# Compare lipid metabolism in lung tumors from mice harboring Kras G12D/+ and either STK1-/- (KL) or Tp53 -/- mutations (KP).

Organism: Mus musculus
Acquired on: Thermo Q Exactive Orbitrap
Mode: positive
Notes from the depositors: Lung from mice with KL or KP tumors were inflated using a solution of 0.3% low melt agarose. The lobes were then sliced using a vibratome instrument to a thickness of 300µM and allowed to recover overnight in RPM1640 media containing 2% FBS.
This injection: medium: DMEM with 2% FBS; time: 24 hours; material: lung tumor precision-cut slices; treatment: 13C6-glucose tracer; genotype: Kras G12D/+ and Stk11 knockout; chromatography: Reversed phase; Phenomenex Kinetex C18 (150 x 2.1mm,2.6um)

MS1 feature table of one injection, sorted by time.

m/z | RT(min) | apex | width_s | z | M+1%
1502.112 | 12.41 | 4.1e6 | 5 | - | -
801.650 | 12.41 | 3.4e6 | 8 | 1 | 75
780.591 | 12.41 | 3.3e6 | 7 | - | -
800.647 | 12.41 | 3.0e6 | 6 | - | -
1625.212 | 12.41 | 2.9e6 | 5 | 1 | 58
822.640 | 12.41 | 2.0e6 | 3 | - | -
806.603 | 12.41 | 1.8e6 | 11 | - | -
1572.188 | 12.42 | 9.8e6 | 7 | 1 | 114
1578.145 | 12.42 | 9.7e6 | 5 | 1 | 104
1552.166 | 12.42 | 6.0e6 | 3 | 1 | 69
1445.114 | 12.42 | 1.6e6 | 10 | - | -
1443.099 | 12.42 | 1.5e6 | 7 | - | -
1541.116 | 12.42 | 1.1e6 | 4 | - | -
1520.225 | 12.42 | 1.0e6 | 8 | - | -
1478.152 | 12.43 | 9.3e6 | 6 | 1 | 87
1554.142 | 12.43 | 8.3e6 | 4 | 1 | 122
1466.151 | 12.43 | 5.3e6 | 5 | 1 | 110
606.508 | 12.43 | 3.3e6 | 6 | 1 | 38
781.596 | 12.43 | 2.7e6 | 7 | - | -
860.615 | 12.43 | 2.5e6 | 7 | 1 | 65
1492.074 | 12.43 | 2.0e6 | 4 | 1 | 105
784.607 | 12.43 | 1.8e6 | 6 | 1 | 80
1339.873 | 12.43 | 1.4e6 | 11 | - | -
1488.173 | 12.43 | 1.4e6 | 5 | 1 | 121
1476.136 | 12.43 | 1.2e6 | 8 | 1 | 101
1527.221 | 12.43 | 1.2e6 | 5 | - | -
776.579 | 12.43 | 1.1e6 | 8 | - | -
1501.137 | 12.43 | 1.0e6 | 6 | - | -
724.593 | 12.44 | 9.5e6 | 4 | 1 | 56
732.620 | 12.44 | 7.9e6 | 4 | - | -
740.557 | 12.44 | 6.2e6 | 10 | 1 | 53
799.644 | 12.44 | 4.2e6 | 6 | - | -
1512.095 | 12.44 | 3.8e6 | 5 | 1 | 109
790.535 | 12.44 | 3.6e6 | 5 | - | -
798.640 | 12.44 | 3.2e6 | 8 | - | -
609.519 | 12.44 | 2.2e6 | 6 | 1 | 63
793.622 | 12.44 | 2.1e6 | 10 | 1 | 74
1450.121 | 12.44 | 1.6e6 | 4 | 1 | 105
779.591 | 12.44 | 1.3e6 | 6 | - | -
886.632 | 12.44 | 1.1e6 | 5 | 1 | 59
1536.097 | 12.45 | 9.0e6 | 5 | 1 | 105
627.534 | 12.45 | 5.4e6 | 7 | 1 | 49
1503.116 | 12.45 | 4.1e6 | 7 | - | -
1516.209 | 12.45 | 2.0e6 | 5 | - | -
747.563 | 12.45 | 1.1e7 | 7 | 1 | 34
738.542 | 12.45 | 9.4e6 | 6 | 1 | 46
1462.120 | 12.45 | 4.5e6 | 5 | 1 | 84
1337.866 | 12.45 | 3.9e6 | 11 | 1 | 84
1540.111 | 12.45 | 2.4e6 | 4 | - | -
805.663 | 12.45 | 2.0e6 | 6 | - | -
758.602 | 12.45 | 1.4e6 | 9 | - | -
777.583 | 12.45 | 9.4e5 | 5 | - | -
757.597 | 12.46 | 1.6e6 | 3 | - | -
778.587 | 12.46 | 1.3e6 | 6 | - | -
756.592 | 12.46 | 1.2e6 | 6 | - | -
1518.218 | 12.46 | 1.2e6 | 7 | 1 | 82
1394.094 | 12.47 | 2.0e6 | 4 | 1 | 58
688.567 | 12.47 | 1.7e6 | 5 | 1 | 39
759.604 | 12.47 | 1.6e6 | 5 | - | -
1442.095 | 12.47 | 1.5e6 | 7 | - | -
1469.168 | 12.47 | 1.4e6 | 7 | - | -
1444.072 | 12.47 | 1.3e6 | 5 | 1 | 99
1446.123 | 12.47 | 1.3e6 | 13 | - | -
582.509 | 12.48 | 1.1e7 | 7 | 1 | 43
585.519 | 12.48 | 8.6e6 | 6 | 1 | 39
547.472 | 12.48 | 8.1e6 | 8 | 1 | 40
764.676 | 12.48 | 5.2e6 | 19 | - | -
603.534 | 12.48 | 2.2e6 | 6 | 1 | 50
791.538 | 12.48 | 1.3e6 | 10 | - | -
595.552 | 12.48 | 1.3e6 | 5 | - | -
593.546 | 12.48 | 1.1e6 | 5 | - | -
1489.136 | 12.49 | 8.5e6 | 7 | 1 | 46
550.482 | 12.49 | 7.0e6 | 6 | 1 | 34
728.559 | 12.49 | 4.3e6 | 6 | 1 | 55
782.604 | 12.49 | 3.8e6 | 13 | 1 | 67
1510.195 | 12.49 | 3.3e6 | 6 | 1 | 65
686.560 | 12.49 | 1.3e6 | 6 | - | -
1527.155 | 12.49 | 9.2e5 | 7 | - | -
1480.165 | 12.50 | 7.6e6 | 15 | - | -
659.534 | 12.50 | 6.3e6 | 6 | 1 | 47
737.646 | 12.50 | 6.0e6 | 6 | 1 | 34
745.673 | 12.50 | 3.4e6 | 6 | 1 | 61
742.664 | 12.50 | 1.9e6 | 5 | - | -
749.686 | 12.50 | 1.7e6 | 8 | - | -
813.769 | 12.50 | 1.5e6 | 10 | - | -
684.554 | 12.50 | 9.8e5 | 5 | - | -
726.611 | 12.51 | 8.3e6 | 6 | 1 | 66
656.524 | 12.51 | 7.3e6 | 6 | 1 | 50
1448.189 | 12.51 | 3.2e6 | 8 | 1 | 100
1554.187 | 12.51 | 2.6e6 | 6 | 1 | 94
714.545 | 12.51 | 1.9e6 | 4 | - | -
1530.238 | 12.51 | 1.1e6 | 6 | - | -
1502.152 | 12.51 | 1.0e6 | 6 | - | -
742.572 | 12.52 | 1.0e7 | 7 | - | -
839.626 | 12.52 | 8.1e6 | 6 | - | -
841.632 | 12.52 | 1.8e6 | 7 | 1 | 34
1481.170 | 12.52 | 6.8e6 | 14 | - | -
797.579 | 12.52 | 5.5e6 | 5 | 1 | 33
1556.197 | 12.52 | 4.6e6 | 5 | 1 | 110
1499.213 | 12.52 | 4.2e6 | 5 | 1 | 112
829.678 | 12.52 | 3.9e6 | 7 | 1 | 61
743.666 | 12.52 | 3.4e6 | 7 | 1 | 45
741.660 | 12.52 | 2.9e6 | 6 | - | -
747.681 | 12.52 | 2.7e6 | 7 | 1 | 55
1497.199 | 12.52 | 1.9e6 | 4 | 1 | 86
1444.111 | 12.52 | 1.8e6 | 10 | - | -
693.562 | 12.52 | 9.3e5 | 16 | - | -
764.559 | 12.53 | 2.5e6 | 6 | 1 | 40
1494.184 | 12.53 | 2.3e6 | 4 | 1 | 79
1463.166 | 12.53 | 1.5e6 | 12 | - | -
1456.227 | 12.53 | 1.0e6 | 3 | - | -
777.610 | 12.54 | 6.4e6 | 8 | 1 | 24
840.629 | 12.54 | 3.4e6 | 7 | - | -
537.535 | 12.54 | 1.2e6 | 7 | - | -
730.540 | 12.55 | 8.9e6 | 5 | 1 | 48
678.544 | 12.55 | 6.8e6 | 5 | 1 | 44
821.624 | 12.55 | 5.4e6 | 5 | - | -
743.576 | 12.55 | 4.2e6 | 7 | - | -
778.575 | 12.55 | 3.2e6 | 4 | 1 | 63
970.719 | 12.55 | 2.8e6 | 5 | 1 | 73
778.626 | 12.55 | 2.2e6 | 6 | - | -
840.575 | 12.55 | 9.5e5 | 4 | - | -
811.748 | 12.55 | 9.5e5 | 9 | - | -
832.657 | 12.55 | 9.4e5 | 4 | - | -
1422.126 | 12.56 | 4.6e6 | 4 | 1 | 84
1514.192 | 12.56 | 2.3e6 | 7 | 1 | 87
852.774 | 12.56 | 1.7e6 | 9 | 1 | 56
760.655 | 12.56 | 1.6e6 | 11 | - | -
635.535 | 12.57 | 8.6e6 | 6 | 1 | 41
1464.174 | 12.57 | 6.3e6 | 7 | 1 | 85
684.203 | 12.57 | 1.9e6 | 5 | 1 | 51
1462.160 | 12.57 | 1.9e6 | 7 | - | -
1436.103 | 12.57 | 1.9e6 | 5 | 1 | 73
1420.112 | 12.57 | 1.7e6 | 5 | 1 | 123
1470.087 | 12.57 | 1.5e6 | 6 | 1 | 92
1549.231 | 12.57 | 1.5e6 | 3 | 1 | 61
1496.102 | 12.57 | 1.3e6 | 3 | 1 | 70
809.587 | 12.57 | 1.3e6 | 11 | - | -
787.659 | 12.57 | 1.2e6 | 4 | - | -
714.584 | 12.57 | 1.2e6 | 5 | 1 | 69
1447.128 | 12.57 | 1.2e6 | 9 | - | -
1512.177 | 12.57 | 1.1e6 | 4 | - | -
847.757 | 12.58 | 1.1e7 | 13 | - | -
1404.079 | 12.58 | 3.0e6 | 4 | 1 | 95
615.498 | 12.58 | 2.6e6 | 6 | - | -
802.574 | 12.58 | 1.3e6 | 4 | - | -
757.554 | 12.58 | 1.2e6 | 8 | - | -
1428.075 | 12.58 | 1.2e6 | 3 | - | -
552.635 | 12.58 | 1.2e6 | 10 | - | -
859.797 | 12.58 | 1.2e6 | 11 | - | -
600.497 | 12.58 | 1.2e6 | 8 | - | -
828.642 | 12.58 | 1.1e6 | 5 | - | -
717.595 | 12.58 | 1.1e6 | 3 | - | -
561.524 | 12.58 | 2.5e6 | 6 | 1 | 41
1520.105 | 12.58 | 1.5e6 | 5 | 1 | 96
661.613 | 12.58 | 1.4e6 | 5 | - | -
855.784 | 12.58 | 1.4e6 | 8 | - | -
597.487 | 12.58 | 1.3e6 | 10 | - | -
1466.187 | 12.59 | 6.8e6 | 7 | 1 | 83
797.652 | 12.59 | 6.5e6 | 6 | 1 | 45
1454.095 | 12.59 | 5.0e6 | 5 | 1 | 102
756.634 | 12.59 | 3.6e6 | 7 | - | -
575.540 | 12.59 | 3.6e6 | 5 | 1 | 31
1472.142 | 12.59 | 3.1e6 | 6 | 1 | 76
618.508 | 12.59 | 2.2e6 | 5 | 1 | 36
535.472 | 12.59 | 2.0e6 | 6 | - | -
1448.142 | 12.59 | 1.8e6 | 5 | - | -
712.577 | 12.59 | 9.9e5 | 5 | - | -
540.503 | 12.60 | 5.9e6 | 5 | 1 | 29
551.632 | 12.60 | 5.1e6 | 12 | - | -
1504.112 | 12.60 | 2.7e6 | 5 | 1 | 100
1490.189 | 12.60 | 1.9e6 | 6 | 1 | 96
692.524 | 12.60 | 1.8e6 | 5 | 1 | 48
1191.809 | 12.60 | 1.8e6 | 4 | 1 | 75
570.509 | 12.60 | 1.2e6 | 7 | - | -
848.761 | 12.61 | 4.4e6 | 12 | - | -
862.632 | 12.61 | 4.3e6 | 15 | 1 | 61
788.543 | 12.61 | 1.0e6 | 12 | - | -
1407.094 | 12.61 | 9.8e5 | 4 | - | -
1313.867 | 12.61 | 9.1e5 | 5 | - | -
573.487 | 12.62 | 1.1e7 | 5 | 1 | 40
1492.204 | 12.62 | 4.7e6 | 5 | 1 | 80
591.498 | 12.62 | 2.2e6 | 5 | 1 | 47
1449.146 | 12.62 | 1.6e6 | 6 | 1 | 73
690.543 | 12.62 | 1.3e6 | 13 | - | -
1522.115 | 12.62 | 1.2e6 | 7 | - | -
808.620 | 12.62 | 1.1e6 | 4 | - | -
607.391 | 12.62 | 1.1e6 | 5 | - | -
990.745 | 12.62 | 1.1e6 | 6 | - | -
1175.814 | 12.62 | 1.0e6 | 6 | 1 | 59
576.497 | 12.63 | 6.5e6 | 6 | 1 | 37
848.616 | 12.63 | 4.6e6 | 5 | 1 | 47
1498.163 | 12.63 | 2.8e6 | 12 | - | -
689.514 | 12.63 | 1.8e6 | 4 | - | -
865.642 | 12.63 | 1.6e6 | 11 | - | -
717.602 | 12.63 | 1.4e6 | 5 | - | -
1541.210 | 12.63 | 1.2e6 | 6 | 1 | 144
1109.775 | 12.63 | 9.2e5 | 4 | - | -
1342.927 | 12.64 | 4.0e6 | 3 | 1 | 89
594.508 | 12.64 | 1.8e6 | 12 | 1 | 47
510.524 | 12.64 | 1.4e6 | 4 | - | -
827.665 | 12.64 | 1.0e6 | 5 | - | -
715.597 | 12.64 | 9.9e5 | 4 | - | -
732.590 | 12.65 | 1.0e7 | 7 | 1 | 44
707.568 | 12.65 | 6.6e6 | 6 | 1 | 32
779.567 | 12.65 | 4.3e6 | 3 | 1 | 41
798.540 | 12.65 | 2.4e6 | 5 | - | -
1529.115 | 12.65 | 1.9e6 | 9 | 1 | 92
563.540 | 12.65 | 1.5e6 | 5 | - | -
716.595 | 12.65 | 1.5e6 | 8 | - | -
1478.095 | 12.65 | 1.5e6 | 5 | 1 | 85
791.561 | 12.65 | 1.2e6 | 20 | - | -
1510.121 | 12.65 | 1.0e6 | 6 | 1 | 99
1340.884 | 12.65 | 9.4e5 | 4 | - | -
1588.167 | 12.65 | 9.1e5 | 3 | 1 | 122
835.668 | 12.65 | 4.0e6 | 6 | 1 | 44
846.636 | 12.65 | 1.5e6 | 6 | - | -
685.435 | 12.65 | 1.3e6 | 5 | - | -
752.626 | 12.65 | 1.3e6 | 3 | - | -
1547.121 | 12.65 | 1.3e6 | 5 | - | -
1542.964 | 12.65 | 1.1e6 | 4 | - | -
864.638 | 12.65 | 1.1e6 | 13 | - | -
647.534 | 12.65 | 1.1e6 | 4 | - | -
1552.111 | 12.65 | 1.0e6 | 4 | 1 | 123
1564.165 | 12.65 | 9.6e5 | 8 | - | -
757.585 | 12.66 | 9.0e6 | 5 | 1 | 37
1108.772 | 12.66 | 1.5e6 | 4 | - | -
624.236 | 12.66 | 9.4e5 | 4 | - | -
524.540 | 12.67 | 4.9e6 | 5 | 1 | 38
799.543 | 12.67 | 1.3e6 | 6 | - | -
548.540 | 12.68 | 9.1e6 | 5 | 1 | 42
1508.199 | 12.68 | 6.6e6 | 5 | 1 | 77
647.503 | 12.68 | 1.2e6 | 6 | - | -
827.626 | 12.68 | 1.0e6 | 5 | - | -
566.550 | 12.69 | 8.2e6 | 5 | 1 | 37
824.616 | 12.69 | 7.9e6 | 6 | 1 | 45
1558.213 | 12.69 | 4.7e6 | 6 | 1 | 81
1538.152 | 12.69 | 3.8e6 | 5 | 1 | 112
668.524 | 12.69 | 2.4e6 | 6 | 1 | 58
1464.135 | 12.69 | 1.4e6 | 5 | 1 | 67
936.750 | 12.69 | 1.2e6 | 7 | - | -
1486.197 | 12.69 | 1.1e6 | 4 | - | -
779.657 | 12.70 | 8.3e6 | 7 | 1 | 48
772.634 | 12.70 | 8.2e6 | 5 | - | -
770.626 | 12.70 | 7.8e6 | 6 | - | -
1529.211 | 12.70 | 5.5e6 | 5 | - | -
1496.161 | 12.70 | 4.9e6 | 7 | 1 | 84
1482.180 | 12.70 | 4.9e6 | 7 | 1 | 89
1499.166 | 12.70 | 3.0e6 | 12 | 1 | 63
723.564 | 12.70 | 3.0e6 | 5 | - | -
793.703 | 12.70 | 2.7e6 | 7 | - | -
1574.210 | 12.70 | 2.7e6 | 4 | 1 | 81
1522.177 | 12.70 | 2.4e6 | 14 | - | -
786.679 | 12.70 | 2.3e6 | 6 | - | -
1528.112 | 12.70 | 1.7e6 | 8 | - | -
1577.220 | 12.70 | 1.4e6 | 5 | 1 | 59
1537.238 | 12.70 | 1.4e6 | 7 | - | -
1539.245 | 12.70 | 1.3e6 | 3 | 1 | 86
815.695 | 12.70 | 1.2e6 | 9 | - | -
1572.192 | 12.70 | 1.2e6 | 15 | - | -
1548.249 | 12.70 | 1.0e6 | 14 | - | -
771.630 | 12.71 | 7.9e6 | 7 | - | -
785.586 | 12.71 | 5.0e6 | 8 | - | -
787.683 | 12.71 | 4.6e6 | 6 | 1 | 69
780.580 | 12.71 | 4.1e6 | 9 | - | -
783.670 | 12.71 | 3.9e6 | 7 | 1 | 78
665.513 | 12.71 | 3.4e6 | 5 | 1 | 44
1518.167 | 12.71 | 3.0e6 | 6 | - | -
1134.787 | 12.71 | 2.1e6 | 6 | 1 | 88
1520.170 | 12.71 | 1.2e6 | 7 | - | -
720.555 | 12.72 | 7.9e6 | 6 | 1 | 42
1504.111 | 12.72 | 4.5e6 | 5 | 1 | 107
1485.192 | 12.72 | 1.8e6 | 6 | - | -
1535.223 | 12.72 | 1.7e6 | 7 | 1 | 81
724.567 | 12.72 | 1.5e6 | 6 | - | -
1538.240 | 12.72 | 1.2e6 | 5 | - | -
1573.191 | 12.72 | 1.2e6 | 8 | - | -
784.582 | 12.73 | 1.1e7 | 8 | - | -
1514.151 | 12.73 | 1.0e7 | 5 | 1 | 92
755.568 | 12.73 | 4.6e6 | 2 | - | -
1530.217 | 12.73 | 3.4e6 | 4 | 1 | 50
1519.172 | 12.73 | 2.0e6 | 6 | - | -
1582.212 | 12.73 | 1.3e6 | 15 | 1 | 123
1531.130 | 12.73 | 1.3e6 | 8 | - | -
910.821 | 12.73 | 1.2e6 | 29 | - | -
800.556 | 12.74 | 1.9e6 | 7 | - | -
626.513 | 12.74 | 1.8e6 | 5 | - | -
800.615 | 12.75 | 6.9e6 | 9 | 1 | 62
781.583 | 12.75 | 4.8e6 | 6 | 1 | 39
774.540 | 12.75 | 4.1e6 | 6 | 1 | 47
566.536 | 12.75 | 3.2e6 | 4 | - | -
802.574 | 12.75 | 2.3e6 | 7 | 1 | 64
820.585 | 12.75 | 2.3e6 | 6 | 1 | 79
569.546 | 12.76 | 9.8e6 | 5 | 1 | 52
770.605 | 12.76 | 9.8e6 | 9 | 1 | 55
573.559 | 12.76 | 9.4e6 | 5 | 1 | 36
575.566 | 12.76 | 5.9e6 | 5 | 1 | 37
555.477 | 12.76 | 5.9e6 | 5 | 1 | 37
567.539 | 12.76 | 5.9e6 | 5 | - | -
581.586 | 12.76 | 5.2e6 | 5 | 1 | 42
541.482 | 12.76 | 5.0e6 | 5 | 1 | 37
568.542 | 12.76 | 4.1e6 | 4 | - | -
644.523 | 12.76 | 3.9e6 | 4 | 1 | 38
544.492 | 12.76 | 3.2e6 | 5 | 1 | 38
885.764 | 12.76 | 2.0e6 | 12 | 1 | 49
564.529 | 12.76 | 1.9e6 | 4 | - | -
1507.126 | 12.76 | 1.6e6 | 5 | - | -
1600.224 | 12.76 | 1.3e6 | 9 | - | -
552.519 | 12.76 | 1.1e6 | 3 | - | -
753.633 | 12.76 | 9.6e5 | 7 | - | -
564.497 | 12.76 | 9.4e5 | 7 | - | -
548.556 | 12.77 | 1.1e7 | 5 | 1 | 45
533.505 | 12.77 | 1.0e7 | 5 | - | -
571.552 | 12.77 | 1.0e7 | 5 | 1 | 47
542.535 | 12.77 | 1.0e7 | 5 | 1 | 53
530.495 | 12.77 | 8.9e6 | 5 | - | -
550.562 | 12.77 | 8.8e6 | 5 | 1 | 26
531.499 | 12.77 | 7.7e6 | 5 | - | -
581.599 | 12.77 | 7.7e6 | 4 | 1 | 46
579.579 | 12.77 | 5.8e6 | 5 | 1 | 50
529.492 | 12.77 | 5.2e6 | 4 | - | -
577.573 | 12.77 | 4.5e6 | 4 | 1 | 50
563.464 | 12.77 | 3.9e6 | 4 | 1 | 46
641.513 | 12.77 | 3.8e6 | 5 | 1 | 51
552.569 | 12.77 | 3.7e6 | 5 | - | -
565.532 | 12.77 | 3.4e6 | 5 | - | -
838.748 | 12.77 | 3.0e6 | 8 | 1 | 77
587.606 | 12.77 | 1.9e6 | 5 | - | -
596.524 | 12.77 | 1.9e6 | 6 | - | -
623.503 | 12.77 | 1.8e6 | 6 | 1 | 44
554.526 | 12.77 | 1.5e6 | 5 | - | -
838.690 | 12.77 | 1.4e6 | 7 | 1 | 78
911.825 | 12.77 | 1.1e6 | 15 | - | -
663.495 | 12.77 | 9.7e5 | 3 | - | -
599.610 | 12.78 | 8.9e6 | 4 | 1 | 42
585.599 | 12.78 | 3.4e6 | 5 | 1 | 35
566.474 | 12.78 | 2.5e6 | 5 | - | -
808.584 | 12.78 | 1.5e6 | 12 | 1 | 46
745.607 | 12.78 | 1.3e6 | 29 | - | -
586.540 | 12.78 | 1.3e6 | 4 | - | -
599.534 | 12.78 | 1.2e6 | 5 | - | -
1604.238 | 12.78 | 1.0e6 | 3 | - | -
554.576 | 12.79 | 1.6e6 | 5 | - | -
1601.228 | 12.79 | 1.5e6 | 9 | 1 | 71
757.584 | 12.79 | 9.1e6 | 6 | - | -
846.636 | 12.79 | 1.6e6 | 4 | 1 | 58
561.488 | 12.79 | 1.5e6 | 6 | - | -
639.495 | 12.79 | 1.3e6 | 2 | - | -
807.634 | 12.79 | 1.3e6 | 10 | - | -
1566.181 | 12.79 | 1.0e6 | 5 | 1 | 82
613.555 | 12.79 | 9.8e5 | 3 | - | -
617.513 | 12.80 | 5.5e6 | 5 | 1 | 53
757.707 | 12.80 | 4.5e6 | 13 | 1 | 54
620.523 | 12.80 | 2.9e6 | 5 | 1 | 46
1542.180 | 12.80 | 2.6e6 | 6 | 1 | 64
799.652 | 12.80 | 2.2e6 | 5 | - | -
1499.123 | 12.80 | 1.4e6 | 4 | 1 | 109
850.630 | 12.80 | 1.3e6 | 12 | 1 | 55
860.613 | 12.80 | 1.1e6 | 19 | 1 | 58
888.646 | 12.80 | 1.1e6 | 7 | - | -
1550.209 | 12.81 | 4.6e6 | 7 | 1 | 108
605.550 | 12.81 | 3.5e6 | 5 | 1 | 44
801.659 | 12.81 | 2.8e6 | 7 | 1 | 81
1584.232 | 12.81 | 2.2e6 | 5 | 1 | 79
807.680 | 12.81 | 1.6e6 | 8 | - | -
1492.130 | 12.81 | 1.1e6 | 5 | 1 | 126
1523.180 | 12.82 | 2.8e6 | 13 | - | -
1534.175 | 12.82 | 2.3e6 | 4 | 1 | 94
800.655 | 12.82 | 2.1e6 | 5 | - | -
603.516 | 12.82 | 1.1e6 | 4 | - | -
730.575 | 12.83 | 5.2e6 | 6 | 1 | 45
803.666 | 12.83 | 3.5e6 | 6 | 1 | 64
758.607 | 12.83 | 1.4e6 | 9 | 1 | 71
1576.225 | 12.84 | 7.6e6 | 5 | 1 | 104
808.666 | 12.84 | 2.4e6 | 6 | 1 | 41
592.566 | 12.84 | 1.0e6 | 5 | - | -
1557.231 | 12.85 | 3.2e6 | 6 | 1 | 127
711.566 | 12.85 | 2.9e6 | 9 | - | -
1626.241 | 12.85 | 2.0e6 | 5 | 1 | 107
1536.184 | 12.85 | 1.3e6 | 6 | 1 | 119
761.619 | 12.85 | 1.2e6 | 4 | - | -
574.555 | 12.85 | 1.1e6 | 7 | - | -
655.566 | 12.85 | 1.0e6 | 3 | - | -
1530.239 | 12.85 | 9.4e5 | 6 | - | -
769.621 | 12.86 | 8.4e6 | 8 | - | -
818.690 | 12.86 | 2.8e6 | 7 | - | -
1563.218 | 12.86 | 1.6e6 | 4 | 1 | 97
1573.261 | 12.87 | 3.0e6 | 8 | 1 | 123
716.559 | 12.87 | 2.9e6 | 7 | 1 | 35
819.693 | 12.87 | 2.4e6 | 7 | 1 | 65
1607.243 | 12.87 | 2.4e6 | 5 | 1 | 136
1545.231 | 12.87 | 2.0e6 | 7 | 1 | 115
1589.235 | 12.87 | 1.3e6 | 7 | 1 | 60
1357.912 | 12.87 | 9.4e5 | 6 | - | -
827.721 | 12.88 | 2.1e6 | 6 | - | -
1649.293 | 12.88 | 1.7e6 | 6 | 1 | 116
829.728 | 12.88 | 1.6e6 | 5 | - | -
614.514 | 12.88 | 1.4e6 | 6 | 1 | 51
1531.250 | 12.88 | 1.2e6 | 5 | - | -
712.569 | 12.88 | 1.2e6 | 10 | - | -
